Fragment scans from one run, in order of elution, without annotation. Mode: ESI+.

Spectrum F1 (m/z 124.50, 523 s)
dominant (above 50% of base peak): [118.087 58.065]
major (20-50%): [59.073]
minor (5-20%): [122.099 121.029 119.090 116.060 115.056 109.074 109.011 108.080 91.054 81.068 79.053 77.040 73.064 72.081 70.065 65.039 59.050]
trace (below 5%): [93.058 60.079]

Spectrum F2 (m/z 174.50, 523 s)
dominant (above 50% of base peak): [162.112 149.023 135.044]
major (20-50%): [163.117 163.038 162.055 157.088 151.037 135.090 134.059 133.063 129.066 120.079 118.085 105.069 91.053 84.956]
minor (5-20%): [150.028 137.059 93.063 70.065 67.053]

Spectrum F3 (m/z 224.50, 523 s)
dominant (above 50% of base peak): [205.155 149.021 130.030 120.078]
major (20-50%): [220.181 219.174 217.099 206.158 177.124 165.054 159.065 145.099 91.053]
minor (5-20%): [222.110 214.091 207.165 203.059 202.125 178.124 173.075 143.082 77.036]

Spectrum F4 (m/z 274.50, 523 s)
dominant (above 50% of base peak): [149.023]
major (20-50%): [260.185 85.026]
minor (5-20%): [205.084 150.026]
trace (below 5%): [261.187 201.114 121.026]

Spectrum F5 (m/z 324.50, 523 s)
dominant (above 50% of base peak): [318.197 177.113 133.088 89.060]
major (20-50%): [318.698 120.080]
minor (5-20%): [318.115 317.113 315.144 313.155 310.192 301.142 293.181 283.181 264.937 253.101 221.138 199.127 197.927 155.100 121.085 73.028]

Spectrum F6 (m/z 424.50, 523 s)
dominant (above 50% of base peak): [421.245 413.246 399.260 133.085]
major (20-50%): [421.174 418.210 416.269 415.247 414.255 412.744 409.191 407.167 405.170 404.235 400.264 379.225 341.016 307.132 207.032 177.111 173.084 89.060]

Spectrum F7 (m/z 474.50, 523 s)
dominant (above 50% of base peak): [457.267 445.116 341.013 324.143 133.086 89.059]
major (20-50%): [472.239 471.742 464.247 460.287 459.283 457.769 453.201 446.120 429.087 343.014 296.152 221.083 199.096 177.112 132.101 86.096]

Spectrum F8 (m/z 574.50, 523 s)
dominant (above 50% of base peak): [572.368 564.361]
major (20-50%): [572.870 570.345 569.319 567.355 567.277 567.023 565.367 561.344 560.332 547.344 543.301 133.087]
minor (5-20%): [571.604 571.356 569.253 566.356 565.246 563.365 562.350 556.829]

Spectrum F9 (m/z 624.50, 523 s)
dominant (above 50% of base peak): [608.382]
major (20-50%): [613.335 610.177 609.390 591.357]
minor (5-20%): [622.369 617.323 614.348 612.183 611.186 610.385 607.337 606.832 606.330 605.361 604.360 592.358 587.327 355.070 177.113 133.085 89.058]

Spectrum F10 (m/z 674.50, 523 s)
dominant (above 50% of base peak): [652.409]
major (20-50%): [657.363 653.414 635.384 133.084]
minor (5-20%): [670.303 669.304 658.369 655.284 654.414 636.383 221.136 177.111 89.058]
trace (below 5%): [671.309 659.388 655.418 650.380 637.389]

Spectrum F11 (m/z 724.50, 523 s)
dominant (above 50% of base peak): [717.371]
major (20-50%): [719.400 718.373 713.339]
minor (5-20%): [720.409 715.348 714.344 702.403 701.400]

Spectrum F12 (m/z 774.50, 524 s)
dominant (above 50% of base peak): [757.366]
major (20-50%): [758.371]
minor (5-20%): [760.369 759.375]
trace (below 5%): [766.475 761.468]

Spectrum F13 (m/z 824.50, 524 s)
dominant (above 50% of base peak): [824.490 801.399]
major (20-50%): [822.177 821.507 819.484 818.479 816.490 809.487 808.834 808.492 805.496 804.493 804.170 803.834 803.410 802.409 802.004 798.841 798.494 795.505 795.000 794.509]

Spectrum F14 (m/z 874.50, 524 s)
dominant (above 50% of base peak): [864.408]
major (20-50%): [872.882 872.537 865.416 863.481 850.528]
minor (5-20%): [874.512 870.508 869.506 868.512 866.420 863.204 861.512 857.523 854.506 853.511 852.516 851.529 851.031 850.030 849.511 841.517]

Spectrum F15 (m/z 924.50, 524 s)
dominant (above 50% of base peak): [924.501 919.554 915.895 915.557 915.222 914.888 907.459 906.518 904.471]
major (20-50%): [922.464 921.544 921.441 920.554 914.559 913.544 910.559 910.225 909.897 909.559 905.556 902.355 811.365]

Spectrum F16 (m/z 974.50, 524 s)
dominant (above 50% of base peak): [972.380 971.374]
major (20-50%): [965.452 964.444 951.476]
minor (5-20%): [968.881 966.444 959.905 959.554 958.552 957.546 953.472 953.250 952.913 952.582 952.485 952.253 951.920 947.241 806.296]
trace (below 5%): [961.094 951.247]

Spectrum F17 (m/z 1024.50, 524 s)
dominant (above 50% of base peak): [1015.385 1010.607 1010.336 1009.325]
major (20-50%): [1022.611 1018.602 1016.637 1016.361 1012.573 1010.200 1009.419 1008.938 1008.618 1006.584 1006.263 1005.103 1004.065 1003.593 1002.595 1002.400 991.937 989.283]

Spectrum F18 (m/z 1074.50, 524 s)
dominant (above 50% of base peak): [1051.480]
major (20-50%): [1068.595 1055.593 1054.636 1052.484 1050.469]
minor (5-20%): [1072.650 1072.468 1071.591 1070.644 1069.656 1067.888 1064.620 1063.556 1063.285 1060.622 1060.163 1057.188 1053.998 1053.501 1053.281 1038.600]

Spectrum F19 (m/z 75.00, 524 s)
dominant (above 50% of base peak): [59.051]
major (20-50%): [69.045]
minor (5-20%): [72.079 61.041 60.048 53.002]
trace (below 5%): [70.067 55.056]

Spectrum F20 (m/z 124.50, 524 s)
dominant (above 50% of base peak): [118.086]
major (20-50%): [58.065]
minor (5-20%): [122.093 122.055 121.026 120.082 119.089 116.069 114.089 114.066 106.064 81.072 73.064 72.081 70.064 59.073 59.049 55.054]
trace (below 5%): [91.055 79.053 77.035 65.037]

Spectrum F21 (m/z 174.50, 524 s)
dominant (above 50% of base peak): [163.039 162.112 149.021 135.042 134.058]
major (20-50%): [172.099 170.094 163.115 159.071 157.091 156.074 152.062 151.040 120.079 119.082 118.085 107.047 93.058 91.053 79.050 77.038 58.065]

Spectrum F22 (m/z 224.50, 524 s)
dominant (above 50% of base peak): [205.157 149.023 130.031 120.079]
major (20-50%): [220.182 219.178 217.103 173.083 165.055 159.062 129.070 93.069 91.053 79.052 77.037]
minor (5-20%): [222.113 218.110 206.161 131.034 121.082 86.006 69.068]

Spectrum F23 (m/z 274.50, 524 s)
dominant (above 50% of base peak): [149.024]
major (20-50%): [260.188]
minor (5-20%): [261.188 205.085 201.113 150.027 85.028]
trace (below 5%): [121.029]

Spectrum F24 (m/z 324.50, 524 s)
dominant (above 50% of base peak): [318.198 177.112 133.086 89.060]
major (20-50%): [318.701 301.135 221.141 120.081]
minor (5-20%): [319.199 318.111 317.111 316.162 283.177 265.161 255.111 199.128 161.063 155.101 151.099 131.071 87.044 73.028]

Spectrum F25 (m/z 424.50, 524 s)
dominant (above 50% of base peak): [421.240 399.257]
major (20-50%): [422.239 416.247 415.251 414.255 413.247 412.747 409.185 404.229 400.258 221.085 207.033 185.113 177.108 133.084 112.895 89.057]
minor (5-20%): [413.137 403.197 371.224 295.099]

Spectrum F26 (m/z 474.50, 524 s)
dominant (above 50% of base peak): [457.267 453.198 445.120 429.091 341.015 133.084 89.058]
major (20-50%): [472.236 471.739 459.279 446.115 342.017 324.145 306.115 296.148 295.101 207.031 177.110 147.063 132.100 110.069 86.094]

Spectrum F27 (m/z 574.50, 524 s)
dominant (above 50% of base peak): [564.363]
major (20-50%): [572.865 572.371 571.253 569.286 567.359 565.371 562.338 560.326 551.317 547.333 543.299 133.085]
minor (5-20%): [570.356 565.289 563.360 561.355 559.479 558.306 557.324 556.308 177.113]

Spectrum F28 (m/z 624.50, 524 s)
dominant (above 50% of base peak): [608.385]
major (20-50%): [613.338 610.180 609.382 604.362 591.359]
minor (5-20%): [620.374 617.325 616.273 615.266 614.339 612.182 611.181 610.386 606.829 606.331 592.365 587.335 356.065 355.067 177.111 133.085]

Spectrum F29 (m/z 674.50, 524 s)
dominant (above 50% of base peak): [652.410]
major (20-50%): [657.366 653.414 635.386 133.084]
minor (5-20%): [670.303 669.307 658.368 655.417 655.283 654.415 636.387 265.162 221.137 177.111 89.058]
trace (below 5%): [637.388 353.217 309.190]

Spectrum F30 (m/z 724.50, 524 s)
dominant (above 50% of base peak): [717.364]
major (20-50%): [719.376 718.370]
minor (5-20%): [720.389 714.338 713.335 702.397 701.391]

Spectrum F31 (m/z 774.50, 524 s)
dominant (above 50% of base peak): [757.361]
major (20-50%): [758.366]
minor (5-20%): [761.466 760.355 759.358]

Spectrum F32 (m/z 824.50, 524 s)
dominant (above 50% of base peak): [824.489 804.167 803.489 802.389 801.385]
major (20-50%): [821.506 814.498 812.474 811.381 809.480 808.999 808.495 807.495 806.490 804.827 804.491 803.822 803.163 800.505 798.821 798.494 794.497]

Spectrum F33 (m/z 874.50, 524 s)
dominant (above 50% of base peak): [865.420 864.410]
major (20-50%): [872.870 872.526 867.854 866.430 863.527 862.509 859.506 852.510 851.517 850.513 850.039 841.173]
minor (5-20%): [870.514 869.512 867.507 863.203 859.035 857.517 853.517 851.034]

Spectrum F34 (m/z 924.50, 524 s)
dominant (above 50% of base peak): [915.551 915.227 909.896 906.066 905.552 902.370]
major (20-50%): [924.497 921.433 920.566 919.568 918.562 917.551 916.241 915.895 914.896 914.562 910.564 910.240 909.568 907.453 901.228 900.538]

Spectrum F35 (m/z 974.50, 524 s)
dominant (above 50% of base peak): [972.384 971.377]
major (20-50%): [964.446]
minor (5-20%): [965.449 957.565 952.915 952.578 952.467 952.250 951.484 806.291 789.274]
trace (below 5%): [966.452 960.584 959.912 959.560 958.562 957.232 951.929]

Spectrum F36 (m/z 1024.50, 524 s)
dominant (above 50% of base peak): [1009.330]
major (20-50%): [1018.602 1016.385 1010.334 1009.507 1007.589 1003.400 1002.414]
minor (5-20%): [1022.562 1022.140 1021.630 1020.312 1017.586 1015.589 1015.362 1014.594 1011.342 1008.272 1005.593 1003.609 1002.581 1001.492]

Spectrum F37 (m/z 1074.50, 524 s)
dominant (above 50% of base peak): [1051.478]
major (20-50%): [1069.629 1068.632 1054.621 1052.498 1050.469]
minor (5-20%): [1071.649 1070.639 1070.123 1068.017 1067.771 1067.525 1067.289 1063.565 1063.266 1062.619 1061.615 1057.663 1053.512 1053.281 1052.226 1050.988]

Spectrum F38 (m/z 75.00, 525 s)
dominant (above 50% of base peak): [59.050]
minor (5-20%): [69.045 67.043 61.037 60.080 60.042 53.002]
trace (below 5%): [57.033]

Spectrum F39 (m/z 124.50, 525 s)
dominant (above 50% of base peak): [118.084 58.064]
major (20-50%): [59.072]
minor (5-20%): [122.094 121.025 119.088 117.069 114.088 104.105 100.073 81.071 77.037 73.063 72.079 70.064 65.037 59.050 56.048]
trace (below 5%): [115.053 92.053 79.051 55.052]

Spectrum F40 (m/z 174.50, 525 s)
dominant (above 50% of base peak): [162.112 149.023 135.042]
major (20-50%): [170.096 163.044 162.055 155.104 151.040 145.067 134.062 130.074 107.047 106.065 105.068 103.048 93.063 91.053 84.959 81.068 79.053 77.038 70.062]

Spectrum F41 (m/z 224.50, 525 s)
dominant (above 50% of base peak): [205.159 149.023 130.033 120.081]
major (20-50%): [220.179 217.106 165.056 159.066 147.077 93.069]
minor (5-20%): [201.111 195.122 160.089 155.072 133.102 131.040 129.070 121.072 95.085 91.055 86.005 77.038]

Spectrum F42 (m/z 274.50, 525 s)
dominant (above 50% of base peak): [149.023]
major (20-50%): [260.186]
minor (5-20%): [205.085 150.027 85.029]
trace (below 5%): [261.190 201.113 121.027]

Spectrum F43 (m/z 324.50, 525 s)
dominant (above 50% of base peak): [318.198 177.113 133.086 89.060]
major (20-50%): [317.118 301.143 221.138]
minor (5-20%): [319.206 318.700 311.208 297.155 265.166 264.936 239.147 199.168 199.126 188.069 155.101 131.069 120.080 87.044 73.028]

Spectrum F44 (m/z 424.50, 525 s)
dominant (above 50% of base peak): [421.244 399.258 133.086]
major (20-50%): [422.244 416.272 415.260 414.261 413.244 412.751 407.164 404.736 400.269 295.110 185.118 89.060]
minor (5-20%): [419.232 404.232 395.226 264.929 221.083 207.030 177.113]

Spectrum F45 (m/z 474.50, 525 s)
dominant (above 50% of base peak): [457.269 445.121 429.091 341.018 133.086]
major (20-50%): [463.253 459.282 459.190 453.212 451.192 447.118 446.127 431.086 430.092 371.231 342.019 324.150 283.176 221.087 195.122 177.112 89.060]

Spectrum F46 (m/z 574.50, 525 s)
dominant (above 50% of base peak): [564.354]
major (20-50%): [572.852 572.359 570.342 565.358 563.345 561.344 560.319 547.324 133.083]
minor (5-20%): [570.231 568.327 567.698 567.361 567.269 566.351 565.275 562.345 555.251 554.283 543.294 89.057]

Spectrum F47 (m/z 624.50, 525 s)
dominant (above 50% of base peak): [608.384]
major (20-50%): [613.333 610.181 609.390 604.352 591.354 133.084]
minor (5-20%): [618.890 613.187 612.182 611.180 606.340 602.306 592.364 587.311 357.065 356.069 355.068 281.049 221.082 177.110 89.058]

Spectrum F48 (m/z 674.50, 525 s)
dominant (above 50% of base peak): [652.412]
major (20-50%): [657.371 653.416 635.387 177.111 133.085]
minor (5-20%): [670.312 669.310 658.376 654.415 636.388 265.163 221.138 89.058]
trace (below 5%): [655.288 309.190]

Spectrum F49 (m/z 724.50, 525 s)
dominant (above 50% of base peak): [717.366]
major (20-50%): [719.376 718.371]
minor (5-20%): [720.386 714.344 713.337 702.398 701.391]

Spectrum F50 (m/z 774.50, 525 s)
dominant (above 50% of base peak): [757.363]
major (20-50%): [759.369 758.367]
minor (5-20%): [761.466 760.366]

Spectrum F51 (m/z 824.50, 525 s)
dominant (above 50% of base peak): [808.490 801.397]
major (20-50%): [821.513 816.485 815.502 813.490 813.178 808.828 807.490 805.486 804.491 804.164 803.829 803.490 802.392 799.167 798.817 798.496 795.496 794.997 794.503 793.496]

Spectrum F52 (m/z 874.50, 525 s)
dominant (above 50% of base peak): [865.405 864.411]
major (20-50%): [872.885 872.539 863.521 856.515 853.842 853.500 851.032 850.539]
minor (5-20%): [872.211 870.531 869.508 863.850 859.518 858.862 858.528 857.531 854.822 850.825 849.531 841.176]

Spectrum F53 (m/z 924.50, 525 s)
dominant (above 50% of base peak): [921.450 919.567 915.561 915.231 914.897 914.551 910.232 909.908 909.557 906.538 905.549 902.370]
major (20-50%): [916.545 915.903 911.542 910.905 910.551 907.451 906.066 904.551 904.458 900.554]

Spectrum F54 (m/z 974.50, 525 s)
dominant (above 50% of base peak): [972.383 971.379]
major (20-50%): [964.459]
minor (5-20%): [965.457 957.572 952.923 952.590 952.485 952.253 951.481 946.919 806.288 789.274]
trace (below 5%): [966.460 959.573 956.565 953.484 951.924]

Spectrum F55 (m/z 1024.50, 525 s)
dominant (above 50% of base peak): [1010.337 1009.326]
major (20-50%): [1019.343 1012.340 1011.329 1005.582 1004.986 1003.601 1002.579]
minor (5-20%): [1018.601 1018.362 1015.359 1012.598 1011.613 1009.957 1008.477 1003.427 1002.425 1001.565 998.992 989.622 989.280]

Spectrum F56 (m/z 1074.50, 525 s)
dominant (above 50% of base peak): [1051.477 1050.472]
major (20-50%): [1072.466 1070.612 1068.566 1068.280 1067.776 1067.533 1067.273 1063.617 1056.563 1053.535 1053.271 1053.005 1052.479]
minor (5-20%): [1071.603 1068.028 1061.630 1057.638 1055.612 1054.592 1054.278]

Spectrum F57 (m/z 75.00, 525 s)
dominant (above 50% of base peak): [59.050]
major (20-50%): [69.043]
minor (5-20%): [72.081 70.045 61.036 60.081 60.051 53.002]
trace (below 5%): [58.029 56.048]

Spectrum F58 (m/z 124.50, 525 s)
dominant (above 50% of base peak): [118.085 58.066]
minor (5-20%): [122.095 121.084 121.027 119.089 117.065 107.074 91.052 79.054 77.039 73.062 72.079 70.066 65.039 60.077 59.073 59.050 57.888]
trace (below 5%): [106.061 93.058 84.043]

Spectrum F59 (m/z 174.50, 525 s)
dominant (above 50% of base peak): [162.110 149.023 135.045 91.054 84.960]
major (20-50%): [172.119 163.120 163.040 155.110 142.072 133.063 130.087 120.081 117.063 107.074 107.049 105.068 81.069 77.038 70.064 67.053 55.054]

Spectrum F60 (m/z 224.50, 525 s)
dominant (above 50% of base peak): [205.157 149.023 130.031]
major (20-50%): [220.181 219.170 165.054 161.094 159.063 120.078 91.053]
minor (5-20%): [222.110 217.103 206.159 201.113 177.125 173.081 149.056 143.081 129.069 93.068 86.006 79.053]

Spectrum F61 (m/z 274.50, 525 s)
dominant (above 50% of base peak): [149.022]
major (20-50%): [260.186]
minor (5-20%): [261.189 205.087 201.115 150.025 85.027]

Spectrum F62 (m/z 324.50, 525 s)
dominant (above 50% of base peak): [318.195 133.084 89.058]
major (20-50%): [318.697 317.109 301.144 177.111 120.078]
minor (5-20%): [311.216 307.131 273.108 265.167 264.934 255.112 243.145 221.135 199.125 187.097 159.093 124.079 112.893 73.027]

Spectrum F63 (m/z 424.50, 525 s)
dominant (above 50% of base peak): [421.242 413.242 399.257]
major (20-50%): [422.252 419.252 415.252 414.254 412.746 411.180 409.183 403.185 400.262 133.085]
minor (5-20%): [407.171 405.152 404.232 341.016 295.103 274.137 221.081 177.112 89.060]

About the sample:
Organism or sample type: Homo sapiens
Mass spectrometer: TripleTOF 5600+
Clinical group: NASH with hepatocellular carcinoma
Method: SWATH positive mode
Material: serum
Title: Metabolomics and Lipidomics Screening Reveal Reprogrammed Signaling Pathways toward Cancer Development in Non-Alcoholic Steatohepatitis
